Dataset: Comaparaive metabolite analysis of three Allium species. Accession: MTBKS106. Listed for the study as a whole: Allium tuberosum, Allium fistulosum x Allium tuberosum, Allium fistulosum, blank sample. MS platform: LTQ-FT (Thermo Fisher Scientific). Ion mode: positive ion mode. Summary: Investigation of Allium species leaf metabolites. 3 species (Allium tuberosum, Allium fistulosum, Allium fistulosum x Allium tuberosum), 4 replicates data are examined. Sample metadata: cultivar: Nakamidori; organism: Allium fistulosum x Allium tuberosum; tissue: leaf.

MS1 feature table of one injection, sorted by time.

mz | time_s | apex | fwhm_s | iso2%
198.185 | 2053 | 1.9e4 | 21 | -
633.977 | 2053 | 1.7e4 | 21 | -
297.082 | 2055 | 2.1e4 | 31 | -
1056.589 | 2055 | 2.0e4 | 9 | -
242.074 | 2058 | 5.3e4 | 16 | -
380.036 | 2060 | 2.0e4 | 32 | -
810.399 | 2062 | 8.8e4 | 362 | -
506.098 | 2062 | 2.8e4 | 22 | -
242.077 | 2062 | 2.5e4 | 55 | -
758.570 | 2062 | 1.6e4 | 21 | -
675.266 | 2063 | 1.1e5 | 9 | -
378.039 | 2063 | 3.9e4 | 74 | -
142.098 | 2063 | 3.0e4 | 13 | -
578.311 | 2065 | 1.9e4 | 48 | -
554.175 | 2065 | 1.8e4 | 44 | -
609.240 | 2065 | 1.8e4 | 55 | -
235.182 | 2066 | 3.8e4 | 12 | -
609.070 | 2066 | 1.9e4 | 49 | -
389.116 | 2066 | 1.9e4 | 20 | -
382.029 | 2066 | 1.7e4 | 14 | -
142.098 | 2069 | 4.0e4 | 16 | -
609.310 | 2069 | 2.1e4 | 50 | -
419.191 | 2069 | 1.6e4 | 10 | -
821.036 | 2071 | 8.5e4 | 17 | -
223.064 | 2071 | 6.3e4 | 64 | -
1351.369 | 2071 | 5.7e4 | 21 | -
264.090 | 2071 | 5.5e4 | 119 | -
821.420 | 2071 | 4.1e4 | 16 | -
1012.787 | 2071 | 3.5e4 | 17 | -
1367.720 | 2071 | 2.9e4 | 21 | -
1026.015 | 2071 | 2.3e4 | 13 | -
1027.296 | 2072 | 9.7e4 | 16 | -
822.038 | 2072 | 7.3e4 | 14 | -
243.071 | 2072 | 5.3e4 | 57 | -
1013.038 | 2072 | 4.9e4 | 16 | -
1368.722 | 2072 | 4.7e4 | 22 | -
1025.794 | 2072 | 3.3e4 | 11 | -
1026.265 | 2072 | 3.0e4 | 22 | -
558.920 | 2072 | 3.0e4 | 33 | -
283.100 | 2072 | 3.0e4 | 72 | -
